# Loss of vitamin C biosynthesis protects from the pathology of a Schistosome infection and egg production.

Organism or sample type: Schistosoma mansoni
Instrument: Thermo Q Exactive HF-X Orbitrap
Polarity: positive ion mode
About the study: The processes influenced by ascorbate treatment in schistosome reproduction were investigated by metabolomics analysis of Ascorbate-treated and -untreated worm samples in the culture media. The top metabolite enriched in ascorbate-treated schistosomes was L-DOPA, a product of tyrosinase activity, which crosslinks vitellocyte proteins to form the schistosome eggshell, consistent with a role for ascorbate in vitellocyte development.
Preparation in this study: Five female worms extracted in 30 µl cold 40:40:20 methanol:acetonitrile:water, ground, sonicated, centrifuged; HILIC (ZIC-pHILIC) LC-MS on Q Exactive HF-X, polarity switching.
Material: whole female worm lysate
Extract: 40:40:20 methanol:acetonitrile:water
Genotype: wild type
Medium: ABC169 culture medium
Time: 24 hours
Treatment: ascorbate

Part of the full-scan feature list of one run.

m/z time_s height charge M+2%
344.227 764 4.5e4 - -
430.087 765 1.5e5 - -
141.065 765 7.4e4 - -
199.039 765 6.9e4 - -
155.154 765 4.7e4 - -
175.077 766 3.3e5 - -
212.089 766 7.6e4 - -
148.096 766 6.3e4 - -
438.840 766 4.9e4 - -
175.162 767 4.0e5 - -
114.073 767 8.2e4 - -
150.112 767 6.1e4 - -
149.071 767 6.0e4 - -
175.125 768 2.9e5 - -
212.101 768 9.2e4 - -
120.080 768 5.8e4 - -
199.107 768 4.9e4 - -
75.100 768 4.9e4 - -
347.334 768 4.1e4 - -
179.063 770 7.0e4 - -
94.929 770 7.0e4 - -
112.087 771 2.3e6 1 -
147.113 771 1.8e6 - -
81.033 771 8.6e4 - -
213.094 771 5.5e4 - -
157.108 771 5.0e4 - -
194.084 771 4.9e4 - -
123.081 771 4.4e4 - -
170.081 771 4.0e4 - -
105.042 772 1.2e5 - -
166.051 772 7.7e4 - -
222.054 772 5.8e4 - -
698.253 772 5.3e4 - -
175.090 773 5.0e4 - -
468.854 774 1.1e5 - -
105.070 774 5.7e4 - -
88.076 775 2.0e6 - -
148.060 775 1.5e5 - -
157.097 775 6.9e4 - -
146.081 776 4.3e5 - -
